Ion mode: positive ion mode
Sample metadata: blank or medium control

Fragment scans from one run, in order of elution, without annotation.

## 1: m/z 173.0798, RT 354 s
97.0286 = 6
100.0395 = 10
130.9967 = 12
143.0713 = 7
150.0148 = 10
151.9768 = 6
173.0769 = 100

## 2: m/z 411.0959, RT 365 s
90.9986 = 72
182.0325 = 53
185.0468 = 56
193.0964 = 69
201.0708 = 50
207.0160 = 84
215.0904 = 59
225.0589 = 53
229.0422 = 66
232.9478 = 66
265.1021 = 62
275.1159 = 53
278.9534 = 97
298.0850 = 81
307.1288 = 59
310.2428 = 59
326.9293 = 62
331.9543 = 62
339.1365 = 56
343.0022 = 91
358.0781 = 56
366.9855 = 75
367.1193 = 87
368.0966 = 62
371.9169 = 53
398.0288 = 100

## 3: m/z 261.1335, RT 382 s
161.9962 = 7
232.9290 = 7
233.9575 = 11
261.1340 = 100

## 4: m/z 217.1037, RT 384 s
120.0034 = 9
139.9994 = 6
151.9393 = 7
152.9810 = 9
194.9958 = 9
203.1019 = 10
217.1047 = 100

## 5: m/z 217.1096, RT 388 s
135.0988 = 33
135.9238 = 39
151.9785 = 37
177.0235 = 100
189.1049 = 28
193.0026 = 42
195.9464 = 35
198.9977 = 40

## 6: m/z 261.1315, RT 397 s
178.0408 = 11
233.9438 = 8
259.1676 = 6
261.1290 = 100

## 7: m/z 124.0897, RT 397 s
123.0801 = 4
123.9630 = 5
124.0333 = 14
124.0872 = 100

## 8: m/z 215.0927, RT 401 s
100.9843 = 34
131.9303 = 100
147.0029 = 33
153.0903 = 38
193.1176 = 66
198.1375 = 28
209.1564 = 29
215.0907 = 98

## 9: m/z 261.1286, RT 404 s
167.0551 = 6
179.1849 = 6
189.0184 = 8
201.1248 = 6
202.0790 = 7
209.9147 = 8
218.9325 = 10
261.1322 = 100

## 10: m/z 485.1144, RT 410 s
224.0630 = 5
226.9412 = 6
234.9985 = 9
236.0227 = 5
271.1703 = 5
290.9232 = 5
299.0573 = 6
350.8280 = 7
361.9744 = 4
374.0982 = 5
415.1220 = 5
423.1050 = 7
442.9716 = 4
450.1794 = 6
469.0051 = 5
483.3806 = 4
485.1073 = 100

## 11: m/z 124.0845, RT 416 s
83.0613 = 8
113.0321 = 6
124.0867 = 100

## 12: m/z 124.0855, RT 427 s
83.0578 = 7
124.0873 = 100

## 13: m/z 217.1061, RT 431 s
80.9485 = 5
133.9291 = 5
150.0067 = 7
176.0873 = 4
217.1046 = 100

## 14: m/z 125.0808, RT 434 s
84.9619 = 100

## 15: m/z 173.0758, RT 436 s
90.9019 = 9
149.9378 = 5
156.0699 = 4
161.0309 = 6
167.9522 = 4
173.0787 = 100

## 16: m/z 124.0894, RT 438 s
105.0331 = 4
109.0360 = 5
115.9637 = 8
124.0886 = 100

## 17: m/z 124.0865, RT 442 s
84.0570 = 4
124.0862 = 100

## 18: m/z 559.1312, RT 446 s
91.0547 = 5
119.9481 = 3
149.0328 = 4
192.9984 = 3
200.8998 = 4
223.0621 = 10
224.0611 = 4
225.0378 = 5
249.0522 = 4
254.8234 = 3
297.0860 = 3
299.0758 = 6
301.0607 = 6
355.0368 = 5
356.0769 = 7
357.0798 = 3
371.0996 = 6
372.1135 = 8
373.0963 = 18
373.1508 = 5
374.1052 = 5
375.1006 = 4
491.8853 = 3
499.0186 = 3
510.1001 = 4
526.0567 = 4
556.5312 = 3
559.1304 = 100

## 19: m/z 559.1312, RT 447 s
195.0926 = 4
197.0739 = 3
223.0613 = 3
225.0426 = 3
228.0451 = 4
269.0000 = 2
281.0042 = 2
284.0394 = 2
299.0576 = 2
299.0810 = 3
301.0714 = 2
301.2132 = 5
311.0999 = 2
335.2696 = 3
355.0772 = 4
357.0709 = 3
358.0604 = 5
372.1006 = 5
373.1002 = 17
374.0984 = 2
385.2186 = 3
391.2632 = 2
429.9829 = 4
433.0611 = 2
448.1241 = 2
456.0037 = 4
544.0952 = 3
559.1261 = 100

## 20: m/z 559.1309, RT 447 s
153.0536 = 5
176.8697 = 4
181.1129 = 4
223.0780 = 6
225.0591 = 6
235.1284 = 4
248.0534 = 4
265.0242 = 3
267.0002 = 3
286.0026 = 7
299.0754 = 9
300.0554 = 4
301.0593 = 7
355.0614 = 5
358.0759 = 3
365.1944 = 3
371.1006 = 7
373.0851 = 8
373.1197 = 3
373.2406 = 3
383.9518 = 5
448.1158 = 4
476.7809 = 3
520.2613 = 3
540.4265 = 4
557.0153 = 3
557.1653 = 3
559.1341 = 100

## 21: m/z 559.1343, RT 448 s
123.1151 = 6
177.1103 = 7
203.0560 = 6
211.9794 = 6
223.0609 = 9
224.0612 = 6
225.0632 = 12
283.0514 = 5
299.0765 = 8
300.0650 = 9
339.2616 = 6
357.0719 = 8
369.1292 = 6
373.0985 = 12
375.0944 = 14
403.1875 = 5
421.0120 = 5
422.7759 = 9
485.2501 = 7
554.8068 = 4
559.1378 = 100

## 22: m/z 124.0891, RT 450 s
83.0589 = 4
124.0872 = 100

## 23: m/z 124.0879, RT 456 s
83.0562 = 4
84.0417 = 3
124.0869 = 100

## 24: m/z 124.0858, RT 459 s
84.0477 = 7
84.9602 = 4
124.0873 = 100

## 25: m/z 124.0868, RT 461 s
108.0546 = 5
124.0868 = 100

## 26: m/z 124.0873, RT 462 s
123.0885 = 21
124.0850 = 100
124.1123 = 6

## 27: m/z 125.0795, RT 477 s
124.0861 = 100
125.0788 = 23

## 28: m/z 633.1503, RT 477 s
174.9959 = 3
222.9043 = 4
225.0423 = 4
227.0383 = 3
240.0918 = 3
259.0464 = 4
299.0623 = 4
300.0547 = 6
301.0547 = 5
301.0881 = 4
336.1550 = 4
342.7741 = 3
349.1557 = 4
355.0780 = 5
356.0738 = 4
357.0632 = 9
358.0694 = 4
359.0414 = 3
364.0278 = 4
371.0858 = 7
372.1024 = 8
372.1441 = 3
373.1033 = 4
374.1016 = 3
375.1102 = 6
395.3606 = 3
431.0827 = 6
633.1503 = 100

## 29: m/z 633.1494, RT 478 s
91.0572 = 3
127.0770 = 2
177.0026 = 2
222.9724 = 4
223.0630 = 5
225.0440 = 4
225.0640 = 5
226.0435 = 4
227.0408 = 3
286.9941 = 2
288.0066 = 2
289.0126 = 4
297.0779 = 3
299.0684 = 2
301.0633 = 4
355.0837 = 2
357.0696 = 7
358.0735 = 2
370.8884 = 3
371.0951 = 6
372.1030 = 12
373.1025 = 10
374.0873 = 4
447.1161 = 3
475.0192 = 2
518.2581 = 3
593.0602 = 2
633.1520 = 100

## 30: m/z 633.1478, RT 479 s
183.0209 = 4
203.0648 = 4
207.0328 = 4
215.0655 = 4
223.0615 = 6
224.0617 = 5
225.0591 = 11
226.0630 = 3
268.9798 = 5
282.0507 = 4
285.0072 = 4
297.0884 = 4
299.0740 = 3
301.0604 = 5
340.7740 = 5
355.0740 = 7
357.0687 = 16
358.0673 = 3
371.1057 = 10
373.1043 = 8
374.0929 = 9
429.0807 = 3
430.0919 = 4
431.0664 = 3
431.1035 = 7
487.6996 = 4
590.0677 = 5
633.1512 = 100

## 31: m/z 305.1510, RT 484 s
80.9483 = 80
233.8962 = 41
303.1321 = 100

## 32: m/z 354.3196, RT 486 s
77.0171 = 13
85.1032 = 6
93.0358 = 15
95.0134 = 10
97.0307 = 7
107.0532 = 6
111.1153 = 9
121.0637 = 7
127.1432 = 9
149.0949 = 7
161.1078 = 7
169.1385 = 5
209.0759 = 8
237.1155 = 6
240.0908 = 7
246.9321 = 10
283.1290 = 9
286.8392 = 5
293.1861 = 8
313.2967 = 34
314.3044 = 7
331.0033 = 7
331.3035 = 100
332.2701 = 6
332.3071 = 20
335.1769 = 8
349.3216 = 6
354.3198 = 76

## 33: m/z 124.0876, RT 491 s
83.0650 = 6
124.0875 = 100

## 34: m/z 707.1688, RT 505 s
150.0500 = 3
209.0292 = 2
225.0653 = 3
285.0134 = 3
286.0115 = 2
299.0610 = 3
301.0596 = 4
303.0175 = 2
344.0144 = 2
355.0736 = 6
357.0714 = 3
371.9343 = 2
372.1040 = 6
373.0969 = 5
374.1475 = 3
401.1402 = 2
431.0887 = 3
432.0763 = 2
446.7307 = 3
447.1202 = 4
448.1162 = 3
490.3268 = 3
508.8422 = 2
536.0541 = 3
646.7346 = 2
648.9683 = 3
653.1341 = 2
707.1662 = 100

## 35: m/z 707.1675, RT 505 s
80.9479 = 6
82.9438 = 3
99.0517 = 5
151.0421 = 3
192.8966 = 3
207.8781 = 4
259.0953 = 4
273.0101 = 4
282.8280 = 3
299.0590 = 5
300.0501 = 4
300.0786 = 3
304.0170 = 3
343.0155 = 3
356.0700 = 4
357.0854 = 4
371.0944 = 7
372.0443 = 3
372.0926 = 6
373.0965 = 6
373.2345 = 3
429.0872 = 3
430.0923 = 5
447.1249 = 4
483.8987 = 3
520.1384 = 3
703.4305 = 4
707.1709 = 100

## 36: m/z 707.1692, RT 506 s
159.0831 = 4
163.9052 = 5
166.0523 = 3
167.0319 = 5
167.0629 = 4
169.0536 = 3
225.0420 = 4
225.0664 = 5
227.0195 = 3
286.0048 = 4
288.0114 = 4
299.0604 = 6
300.0629 = 5
303.0310 = 5
357.0686 = 3
361.0316 = 3
371.1076 = 4
372.1050 = 7
400.9949 = 3
432.0797 = 3
437.0667 = 4
446.1171 = 4
449.1544 = 4
506.1153 = 4
563.1486 = 4
571.2162 = 4
705.0027 = 5
707.1701 = 100

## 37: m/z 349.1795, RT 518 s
140.9717 = 8
207.0920 = 5
284.2043 = 7
322.9296 = 4
347.1692 = 5
347.2621 = 6
349.1833 = 100

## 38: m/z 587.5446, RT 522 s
82.9455 = 6
179.0519 = 5
190.9023 = 13
191.0318 = 6
191.9011 = 5
205.0069 = 4
213.0785 = 7
219.0755 = 6
221.9041 = 7
226.9558 = 5
239.1185 = 7
240.8752 = 8
249.0557 = 4
282.8223 = 8
302.8182 = 6
327.9758 = 4
331.1850 = 9
368.3570 = 5
381.1435 = 6
419.0063 = 7
419.0707 = 5
420.8770 = 4
425.1469 = 4
425.3878 = 6
468.3960 = 5
500.8892 = 7
585.9964 = 7
587.5502 = 100

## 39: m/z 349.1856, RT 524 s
109.1012 = 6
158.9565 = 7
163.0718 = 5
216.1029 = 5
281.1624 = 6
347.1647 = 9
349.1859 = 100

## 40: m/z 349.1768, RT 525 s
97.0594 = 85
180.8723 = 70
182.9463 = 100
215.0378 = 67
293.1286 = 74

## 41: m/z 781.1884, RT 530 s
223.0624 = 9
225.0425 = 6
228.0358 = 6
250.1802 = 6
283.0268 = 5
285.9995 = 5
297.0799 = 6
299.0620 = 9
300.0625 = 10
301.0566 = 7
302.8241 = 4
342.7741 = 5
350.0116 = 4
355.0706 = 8
356.0540 = 7
357.0647 = 5
361.0282 = 7
371.0984 = 8
372.0936 = 11
373.1067 = 25
374.1111 = 10
400.7160 = 7
446.1053 = 4
478.7415 = 6
506.0542 = 5
579.2148 = 4
778.4532 = 5
781.1854 = 100

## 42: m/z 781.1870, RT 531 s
148.9962 = 9
167.0479 = 4
184.8901 = 4
258.8925 = 5
269.8175 = 4
273.1146 = 5
281.0532 = 5
285.0102 = 5
286.0078 = 4
294.9855 = 6
299.0629 = 4
300.0606 = 6
342.9878 = 8
355.0715 = 8
371.0985 = 20
372.1023 = 8
373.1089 = 9
389.1165 = 4
424.7274 = 5
444.9062 = 7
445.1338 = 5
446.1167 = 7
448.1421 = 5
475.1086 = 4
611.3987 = 5
719.2982 = 5
744.1993 = 8
781.1874 = 100

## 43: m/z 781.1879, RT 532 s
137.1315 = 9
179.0910 = 11
180.8729 = 7
209.0058 = 9
224.0630 = 9
281.0500 = 9
283.0514 = 10
283.1452 = 10
284.8089 = 13
299.0605 = 15
315.0838 = 8
320.0594 = 12
351.1238 = 9
355.0666 = 13
357.0771 = 12
361.0304 = 29
369.8021 = 8
371.1036 = 9
374.1182 = 11
443.1732 = 8
443.2593 = 9
447.1219 = 11
448.1069 = 11
516.7479 = 8
580.6782 = 11
721.9954 = 8
740.7032 = 13
781.1878 = 100

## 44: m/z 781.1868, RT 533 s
102.9997 = 8
168.0453 = 10
173.0759 = 8
197.0792 = 7
216.9246 = 7
225.0563 = 7
273.1061 = 7
281.1360 = 8
286.9868 = 6
289.9631 = 7
292.8358 = 7
300.0643 = 11
302.8270 = 7
321.0842 = 7
356.0893 = 10
360.0230 = 19
371.0168 = 10
375.1051 = 8
445.1075 = 10
446.1325 = 11
506.1047 = 9
539.5750 = 9
565.1115 = 7
571.3389 = 8
622.6389 = 8
690.1343 = 9
701.7863 = 9
781.1870 = 100

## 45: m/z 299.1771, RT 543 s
123.0783 = 7
139.1202 = 9
158.9533 = 6
165.0912 = 9
167.0028 = 10
175.1118 = 7
178.9261 = 7
179.1040 = 8
184.8898 = 8
198.1246 = 9
235.9079 = 6
238.9009 = 9
253.1743 = 6
279.1217 = 6
282.2804 = 7
283.1766 = 7
299.1804 = 100

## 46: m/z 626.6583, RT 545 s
77.0146 = 6
122.9371 = 5
124.0008 = 6
179.9816 = 5
189.9616 = 7
190.9017 = 25
243.9437 = 7
245.9359 = 9
246.9246 = 15
247.9333 = 6
252.0175 = 5
267.9348 = 8
268.9872 = 7
274.9182 = 6
280.8485 = 7
287.9458 = 7
290.9259 = 7
291.9271 = 8
318.0901 = 6
329.9494 = 6
331.9510 = 5
350.2957 = 6
476.9996 = 6
560.1075 = 6
623.0303 = 100
623.1191 = 7
624.0343 = 30
625.0291 = 6

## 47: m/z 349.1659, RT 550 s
151.0952 = 100
179.0867 = 40
180.8744 = 50
209.1412 = 60
306.1528 = 43
308.1869 = 45
331.1441 = 55
343.9961 = 50
347.1688 = 55

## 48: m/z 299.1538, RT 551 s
90.9766 = 61
96.0829 = 100
133.0667 = 85
159.0430 = 76
185.8923 = 55

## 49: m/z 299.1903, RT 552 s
107.0671 = 85
133.0850 = 100
184.8890 = 59
185.8855 = 81
217.1124 = 63
232.8715 = 93
263.1373 = 89

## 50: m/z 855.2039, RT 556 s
133.0840 = 7
190.8979 = 9
208.9158 = 8
242.8419 = 9
251.1158 = 8
260.9052 = 9
286.9210 = 8
297.0750 = 8
299.0589 = 15
301.0622 = 12
305.1647 = 10
337.2059 = 7
341.9948 = 8
355.0701 = 9
356.0746 = 15
360.0295 = 21
371.1014 = 9
372.0975 = 17
373.1016 = 11
431.0876 = 11
446.1224 = 23
447.1136 = 13
577.1574 = 10
644.6241 = 9
701.5462 = 8
703.4944 = 9
806.8270 = 10
855.2047 = 100

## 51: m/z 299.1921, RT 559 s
178.0959 = 100
183.1058 = 92
255.1840 = 92
259.0669 = 69
282.1213 = 69
296.7585 = 77
